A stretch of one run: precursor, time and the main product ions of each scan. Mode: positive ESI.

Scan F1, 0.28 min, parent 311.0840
<peaks>
  84.960 (45)
  98.976 (15)
  112.896 (100)
  131.001 (17)
  149.011 (10)
  157.017 (12)
  163.038 (11)
  208.919 (11)
  251.040 (38)
  268.951 (11)
</peaks>

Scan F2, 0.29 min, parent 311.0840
<peaks>
  84.960 (46)
  98.976 (19)
  112.896 (100)
  131.001 (19)
  145.017 (16)
  191.022 (12)
  191.039 (15)
  226.930 (14)
  251.040 (41)
  281.069 (20)
</peaks>

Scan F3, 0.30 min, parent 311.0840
<peaks>
  84.960 (38)
  98.976 (24)
  112.896 (100)
  131.001 (20)
  145.017 (19)
  149.011 (17)
  163.038 (18)
  226.930 (17)
  251.040 (38)
  281.070 (18)
</peaks>

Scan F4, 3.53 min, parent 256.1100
<peaks>
  53.985 (6)
  57.071 (14)
  69.071 (17)
  114.072 (100)
</peaks>

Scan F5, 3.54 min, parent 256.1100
<peaks>
  57.071 (12)
  69.071 (11)
  70.066 (6)
  79.967 (3)
  114.072 (100)
  125.133 (3)
  238.066 (3)
</peaks>

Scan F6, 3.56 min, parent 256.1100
<peaks>
  57.071 (11)
  69.071 (14)
  70.066 (5)
  75.928 (3)
  83.086 (3)
  94.110 (3)
  114.072 (100)
</peaks>

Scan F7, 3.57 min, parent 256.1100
<peaks>
  57.071 (13)
  69.071 (12)
  113.076 (5)
  114.072 (100)
  162.168 (4)
  214.133 (5)
</peaks>

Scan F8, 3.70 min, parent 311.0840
<peaks>
  67.055 (88)
  79.055 (79)
  81.070 (100)
  93.070 (57)
  95.086 (84)
  99.044 (54)
  108.044 (65)
  156.010 (46)
  293.173 (55)
  311.086 (77)
</peaks>

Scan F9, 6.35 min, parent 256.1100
<peaks>
  57.071 (32)
  60.081 (100)
  60.948 (21)
  65.059 (21)
  244.083 (22)
</peaks>

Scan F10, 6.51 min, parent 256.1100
<peaks>
  60.082 (100)
  71.086 (16)
  85.948 (12)
  197.894 (10)
</peaks>

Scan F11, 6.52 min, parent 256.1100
<peaks>
  57.071 (17)
  60.082 (100)
</peaks>

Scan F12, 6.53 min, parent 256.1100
<peaks>
  57.071 (27)
  60.082 (100)
  66.894 (12)
  66.986 (10)
  114.114 (12)
  247.902 (11)
</peaks>

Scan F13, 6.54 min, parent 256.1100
<peaks>
  57.071 (33)
  60.081 (100)
  65.073 (14)
  71.086 (12)
</peaks>

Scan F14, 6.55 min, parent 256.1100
<peaks>
  52.074 (13)
  57.071 (29)
  60.082 (100)
  103.992 (14)
  200.078 (21)
  243.990 (13)
</peaks>

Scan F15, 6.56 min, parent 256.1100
<peaks>
  51.002 (9)
  57.071 (14)
  60.082 (100)
  71.086 (19)
  95.115 (12)
  104.867 (12)
  110.046 (11)
  200.077 (12)
  222.086 (11)
</peaks>

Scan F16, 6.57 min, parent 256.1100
<peaks>
  57.071 (26)
  60.082 (100)
  67.055 (14)
  71.086 (17)
  90.948 (14)
</peaks>

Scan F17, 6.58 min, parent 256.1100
<peaks>
  57.071 (20)
  60.082 (100)
  69.070 (22)
  85.902 (18)
</peaks>

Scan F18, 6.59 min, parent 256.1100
<peaks>
  57.071 (51)
  60.082 (100)
</peaks>

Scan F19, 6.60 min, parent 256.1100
<peaks>
  60.081 (100)
  219.280 (34)
</peaks>

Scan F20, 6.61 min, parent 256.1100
<peaks>
  57.071 (43)
  60.081 (100)
  82.971 (26)
  85.915 (28)
  151.815 (26)
</peaks>

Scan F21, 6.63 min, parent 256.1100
<peaks>
  57.071 (49)
  60.081 (100)
  69.988 (23)
  73.900 (27)
  188.957 (29)
</peaks>

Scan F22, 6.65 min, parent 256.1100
<peaks>
  57.071 (31)
  60.081 (100)
  67.055 (26)
  71.086 (19)
  98.061 (23)
  220.166 (26)
</peaks>

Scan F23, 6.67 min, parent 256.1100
<peaks>
  52.930 (27)
  56.037 (30)
  57.071 (54)
  60.082 (100)
  73.073 (34)
  95.021 (35)
  200.079 (38)
  225.840 (34)
</peaks>

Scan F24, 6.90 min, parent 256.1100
<peaks>
  57.071 (100)
  71.086 (49)
  92.858 (36)
  136.120 (46)
</peaks>

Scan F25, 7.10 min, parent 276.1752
<peaks>
  51.923 (88)
  67.068 (82)
  70.886 (71)
  188.142 (100)
</peaks>

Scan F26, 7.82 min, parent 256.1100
<peaks>
  57.071 (100)
  66.902 (30)
  88.076 (87)
  95.086 (34)
  123.898 (27)
  199.076 (28)
  200.079 (44)
</peaks>

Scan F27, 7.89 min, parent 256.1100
<peaks>
  56.951 (33)
  57.071 (100)
  63.052 (36)
  69.070 (49)
  71.086 (45)
  81.070 (53)
  88.076 (62)
  91.055 (35)
  102.092 (55)
  200.078 (69)
</peaks>

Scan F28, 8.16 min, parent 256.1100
<peaks>
  57.071 (70)
  65.076 (52)
  102.092 (62)
  126.101 (59)
  174.957 (71)
  200.014 (67)
  200.079 (100)
  217.942 (64)
</peaks>

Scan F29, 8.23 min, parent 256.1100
<peaks>
  64.031 (54)
  146.121 (65)
  199.046 (70)
  200.079 (100)
</peaks>

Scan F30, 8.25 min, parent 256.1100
<peaks>
  54.011 (16)
  70.123 (100)
  74.151 (15)
  84.655 (14)
  89.660 (15)
  90.524 (17)
  92.773 (16)
  96.617 (49)
  239.512 (16)
</peaks>

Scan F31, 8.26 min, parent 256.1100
<peaks>
  60.081 (46)
  64.968 (45)
  170.921 (45)
  200.078 (100)
  239.053 (48)
</peaks>

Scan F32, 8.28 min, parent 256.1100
<peaks>
  71.086 (52)
  182.069 (65)
  200.079 (100)
  238.947 (70)
</peaks>

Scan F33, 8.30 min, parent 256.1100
<peaks>
  57.071 (73)
  200.079 (100)
  208.864 (89)
  228.072 (97)
</peaks>

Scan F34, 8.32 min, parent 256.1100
<peaks>
  55.946 (57)
  57.071 (76)
  137.024 (100)
  159.942 (71)
  200.078 (87)
  214.976 (62)
</peaks>

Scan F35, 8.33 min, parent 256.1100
<peaks>
  101.923 (52)
  152.860 (56)
  190.062 (44)
  200.079 (100)
  239.143 (43)
</peaks>

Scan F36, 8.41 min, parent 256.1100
<peaks>
  55.055 (40)
  67.055 (50)
  69.070 (58)
  81.071 (70)
  83.086 (34)
  85.872 (31)
  95.086 (100)
  97.101 (28)
  200.080 (33)
  213.783 (30)
</peaks>

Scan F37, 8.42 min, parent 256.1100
<peaks>
  55.055 (46)
  67.055 (57)
  69.071 (98)
  81.070 (86)
  83.086 (48)
  95.086 (100)
  182.068 (51)
  200.078 (44)
  203.179 (43)
  228.073 (43)
</peaks>

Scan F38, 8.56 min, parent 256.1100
<peaks>
  66.880 (82)
  67.055 (90)
  95.086 (100)
  109.898 (66)
  187.128 (83)
  200.078 (88)
  228.074 (74)
</peaks>

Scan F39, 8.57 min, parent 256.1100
<peaks>
  69.071 (37)
  81.070 (41)
  83.040 (32)
  95.086 (58)
  200.078 (100)
  228.074 (46)
  256.109 (47)
</peaks>

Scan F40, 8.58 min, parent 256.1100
<peaks>
  68.903 (54)
  81.070 (100)
  95.086 (98)
  135.965 (63)
  200.078 (78)
  213.889 (55)
</peaks>

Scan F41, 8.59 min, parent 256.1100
<peaks>
  66.921 (39)
  81.071 (67)
  137.023 (54)
  138.026 (50)
  159.842 (51)
  182.069 (47)
  200.079 (100)
</peaks>

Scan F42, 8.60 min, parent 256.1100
<peaks>
  66.984 (77)
  85.937 (80)
  201.055 (75)
  228.074 (100)
</peaks>

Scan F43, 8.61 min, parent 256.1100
<peaks>
  57.070 (51)
  200.079 (100)
</peaks>

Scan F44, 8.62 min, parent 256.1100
<peaks>
  51.924 (44)
  53.999 (47)
  78.086 (47)
  200.061 (59)
  200.079 (100)
  228.075 (69)
</peaks>

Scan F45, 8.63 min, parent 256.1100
<peaks>
  72.984 (76)
  81.070 (78)
  90.902 (62)
  133.938 (57)
  200.079 (100)
  203.111 (56)
  228.073 (87)
</peaks>

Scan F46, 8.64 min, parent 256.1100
<peaks>
  55.055 (65)
  66.072 (66)
  69.070 (100)
  81.071 (62)
  88.076 (70)
  95.086 (75)
  138.027 (66)
  200.079 (80)
</peaks>

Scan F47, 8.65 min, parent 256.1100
<peaks>
  81.070 (76)
  86.003 (46)
  94.859 (42)
  95.879 (52)
  157.885 (50)
  200.078 (100)
</peaks>

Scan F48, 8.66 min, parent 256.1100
<peaks>
  57.071 (60)
  63.960 (40)
  67.055 (81)
  85.973 (45)
  97.102 (47)
  200.079 (100)
</peaks>

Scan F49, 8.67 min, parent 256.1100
<peaks>
  55.055 (70)
  67.055 (50)
  81.071 (57)
  95.086 (72)
  97.101 (57)
  97.954 (48)
  109.101 (52)
  137.024 (47)
  200.079 (100)
  228.071 (51)
</peaks>

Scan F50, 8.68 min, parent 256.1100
<peaks>
  65.977 (41)
  67.055 (44)
  81.070 (45)
  93.089 (47)
  95.085 (55)
  200.078 (100)
  225.140 (45)
</peaks>

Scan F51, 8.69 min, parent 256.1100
<peaks>
  93.070 (81)
  101.885 (72)
  137.023 (100)
  200.078 (95)
  228.075 (88)
</peaks>

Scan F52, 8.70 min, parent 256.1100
<peaks>
  67.074 (58)
  137.023 (89)
  200.079 (100)
  238.060 (70)
  241.166 (56)
</peaks>

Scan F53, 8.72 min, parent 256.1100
<peaks>
  137.022 (67)
  159.911 (58)
  179.088 (71)
  200.079 (100)
</peaks>

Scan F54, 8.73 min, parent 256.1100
<peaks>
  66.891 (45)
  71.009 (46)
  88.076 (54)
  198.174 (47)
  200.078 (100)
  238.182 (44)
</peaks>

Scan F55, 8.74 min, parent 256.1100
<peaks>
  88.076 (89)
  157.898 (62)
  200.078 (100)
</peaks>

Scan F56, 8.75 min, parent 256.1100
<peaks>
  137.023 (59)
  200.078 (100)
  219.880 (53)
  238.081 (57)
</peaks>

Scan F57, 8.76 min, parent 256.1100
<peaks>
  52.033 (36)
  65.894 (42)
  72.028 (38)
  85.932 (39)
  128.962 (42)
  200.079 (100)
  228.073 (55)
</peaks>

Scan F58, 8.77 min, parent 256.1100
<peaks>
  76.953 (51)
  144.913 (64)
  155.014 (62)
  164.943 (56)
  200.079 (100)
</peaks>

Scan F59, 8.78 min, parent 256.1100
<peaks>
  52.009 (52)
  169.085 (53)
  200.079 (100)
</peaks>

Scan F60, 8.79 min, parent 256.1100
<peaks>
  52.065 (99)
  84.012 (93)
  136.119 (96)
  137.023 (86)
  195.193 (100)
  200.079 (100)
  252.070 (95)
  256.108 (99)
</peaks>

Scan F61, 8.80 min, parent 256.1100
<peaks>
  63.050 (48)
  94.074 (55)
  200.080 (100)
  215.088 (59)
  228.074 (67)
  233.889 (54)
</peaks>

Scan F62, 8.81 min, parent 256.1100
<peaks>
  130.072 (38)
  200.079 (100)
  228.074 (52)
</peaks>

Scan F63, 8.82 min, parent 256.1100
<peaks>
  138.028 (51)
  165.031 (45)
  200.078 (100)
  228.071 (48)
</peaks>

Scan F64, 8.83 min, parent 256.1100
<peaks>
  97.064 (43)
  134.031 (43)
  137.023 (47)
  138.027 (47)
  200.078 (100)
</peaks>

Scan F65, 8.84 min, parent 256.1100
<peaks>
  173.098 (65)
  200.079 (100)
</peaks>

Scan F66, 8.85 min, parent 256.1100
<peaks>
  53.905 (62)
  54.915 (58)
  103.019 (64)
  130.921 (68)
  131.972 (63)
  200.079 (100)
</peaks>

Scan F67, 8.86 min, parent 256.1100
<peaks>
  66.916 (60)
  83.936 (67)
  113.104 (60)
  128.162 (66)
  200.078 (100)
  228.074 (96)
</peaks>

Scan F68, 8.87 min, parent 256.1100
<peaks>
  182.012 (40)
  192.072 (34)
  200.079 (100)
</peaks>

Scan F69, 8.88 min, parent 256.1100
<peaks>
  67.044 (43)
  78.973 (55)
  86.068 (47)
  158.993 (55)
  200.078 (100)
</peaks>

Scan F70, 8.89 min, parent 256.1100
<peaks>
  64.907 (71)
  84.984 (75)
  94.926 (98)
  200.077 (100)
</peaks>

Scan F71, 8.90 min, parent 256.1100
<peaks>
  70.878 (40)
  81.904 (39)
  200.078 (100)
  238.056 (57)
</peaks>

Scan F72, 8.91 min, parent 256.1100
<peaks>
  57.071 (32)
  81.070 (50)
  95.086 (49)
  97.102 (39)
  111.104 (31)
  136.182 (30)
  138.027 (44)
  200.079 (100)
  209.160 (38)
  251.144 (31)
</peaks>

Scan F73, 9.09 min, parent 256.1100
<peaks>
  67.055 (73)
  69.071 (94)
  81.070 (98)
  83.086 (83)
  95.086 (100)
  97.102 (65)
  138.027 (46)
  200.079 (49)
  203.179 (46)
  220.207 (45)
</peaks>

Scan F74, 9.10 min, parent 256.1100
<peaks>
  69.070 (57)
  81.071 (69)
  83.086 (42)
  91.037 (36)
  95.086 (100)
  109.102 (50)
  137.023 (42)
  155.811 (34)
  200.079 (37)
  231.977 (37)
</peaks>

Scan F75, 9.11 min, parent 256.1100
<peaks>
  55.055 (48)
  67.055 (72)
  95.086 (71)
  97.101 (58)
  144.126 (50)
  200.079 (100)
</peaks>

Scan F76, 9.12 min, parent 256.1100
<peaks>
  55.055 (44)
  81.070 (65)
  95.086 (51)
  102.133 (46)
  155.939 (53)
  200.078 (100)
</peaks>

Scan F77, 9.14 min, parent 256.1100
<peaks>
  114.839 (64)
  200.079 (100)
</peaks>

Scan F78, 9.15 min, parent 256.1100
<peaks>
  60.045 (59)
  60.072 (63)
  67.055 (76)
  69.071 (82)
  81.070 (100)
  86.076 (56)
  95.086 (72)
  192.150 (57)
  200.079 (67)
  222.930 (61)
</peaks>

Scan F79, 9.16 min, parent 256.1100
<peaks>
  57.071 (66)
  69.071 (67)
  81.071 (58)
  117.048 (60)
  193.040 (58)
  200.078 (100)
</peaks>

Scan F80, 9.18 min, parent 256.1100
<peaks>
  80.009 (74)
  114.103 (94)
  138.027 (100)
  200.081 (92)
</peaks>

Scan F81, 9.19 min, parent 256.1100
<peaks>
  91.036 (82)
  137.942 (78)
  142.926 (94)
  155.089 (84)
  165.873 (77)
  167.943 (82)
  200.079 (100)
  213.942 (79)
</peaks>

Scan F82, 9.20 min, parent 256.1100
<peaks>
  69.071 (75)
  107.074 (47)
  200.079 (100)
  203.210 (49)
  251.781 (52)
</peaks>

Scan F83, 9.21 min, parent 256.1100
<peaks>
  67.055 (57)
  200.078 (100)
</peaks>

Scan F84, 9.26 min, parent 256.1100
<peaks>
  73.887 (61)
  104.987 (75)
  114.116 (77)
  181.855 (83)
  195.794 (88)
  200.079 (90)
  256.108 (100)
</peaks>

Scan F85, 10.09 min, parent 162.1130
<peaks>
  80.037 (38)
  98.892 (23)
  105.034 (100)
  121.064 (73)
  129.838 (18)
  130.920 (17)
  144.046 (24)
</peaks>

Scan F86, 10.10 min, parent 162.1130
<peaks>
  52.987 (26)
  72.941 (32)
  80.038 (39)
  81.045 (45)
  105.034 (100)
  113.032 (29)
  116.050 (49)
  120.056 (27)
  121.064 (36)
  144.044 (67)
</peaks>

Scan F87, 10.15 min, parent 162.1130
<peaks>
  71.094 (18)
  80.038 (25)
  105.034 (100)
  121.064 (88)
  144.044 (33)
  162.113 (28)
</peaks>

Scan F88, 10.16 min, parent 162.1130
<peaks>
  80.038 (32)
  81.038 (23)
  105.034 (100)
  116.049 (27)
  121.064 (78)
  144.044 (39)
  158.976 (28)
  162.113 (33)
</peaks>

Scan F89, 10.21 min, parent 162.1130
<peaks>
  69.020 (38)
  80.037 (45)
  105.034 (100)
  121.064 (39)
  144.044 (51)
</peaks>

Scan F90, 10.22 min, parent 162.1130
<peaks>
  80.038 (60)
  86.100 (25)
  105.034 (82)
  121.064 (100)
  144.045 (34)
  144.064 (24)
</peaks>

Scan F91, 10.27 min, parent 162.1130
<peaks>
  105.034 (100)
  121.064 (39)
  134.062 (24)
  134.089 (22)
  144.045 (36)
  147.838 (21)
</peaks>

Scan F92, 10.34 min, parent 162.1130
<peaks>
  105.034 (100)
  122.035 (37)
  149.049 (34)
  162.113 (58)
</peaks>

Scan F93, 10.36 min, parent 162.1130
<peaks>
  67.963 (45)
  70.029 (35)
  81.045 (47)
  105.034 (85)
  121.064 (56)
  144.045 (100)
</peaks>

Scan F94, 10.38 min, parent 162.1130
<peaks>
  58.023 (34)
  72.029 (31)
  80.038 (33)
  105.034 (100)
  110.874 (33)
  121.064 (32)
</peaks>

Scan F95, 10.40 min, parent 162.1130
<peaks>
  66.903 (61)
  80.038 (100)
  95.030 (64)
  105.034 (85)
  116.050 (69)
</peaks>

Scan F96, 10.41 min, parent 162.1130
<peaks>
  56.239 (36)
  62.093 (34)
  69.498 (38)
  70.571 (91)
  70.575 (100)
  72.661 (35)
  96.617 (59)
  131.638 (36)
  159.799 (53)
</peaks>

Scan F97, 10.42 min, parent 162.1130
<peaks>
  59.665 (43)
  70.571 (100)
  70.575 (93)
  81.628 (45)
  96.618 (75)
  105.034 (51)
  105.190 (42)
  144.044 (88)
  149.525 (43)
</peaks>

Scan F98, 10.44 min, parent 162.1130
<peaks>
  65.984 (45)
  105.034 (100)
  144.044 (70)
</peaks>

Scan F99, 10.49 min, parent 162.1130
<peaks>
  66.900 (100)
  79.024 (95)
</peaks>

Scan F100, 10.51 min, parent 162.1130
<peaks>
  57.624 (27)
  62.689 (29)
  70.574 (100)
  77.756 (29)
  96.615 (32)
  96.715 (26)
  105.218 (31)
  126.646 (27)
  138.155 (28)
  153.396 (26)
</peaks>

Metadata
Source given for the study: chemicals
MS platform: Q Exactive Plus
Material: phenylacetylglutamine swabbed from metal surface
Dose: 10 uM
Treatment: wipe 5 sec, swab rinsed
Dataset: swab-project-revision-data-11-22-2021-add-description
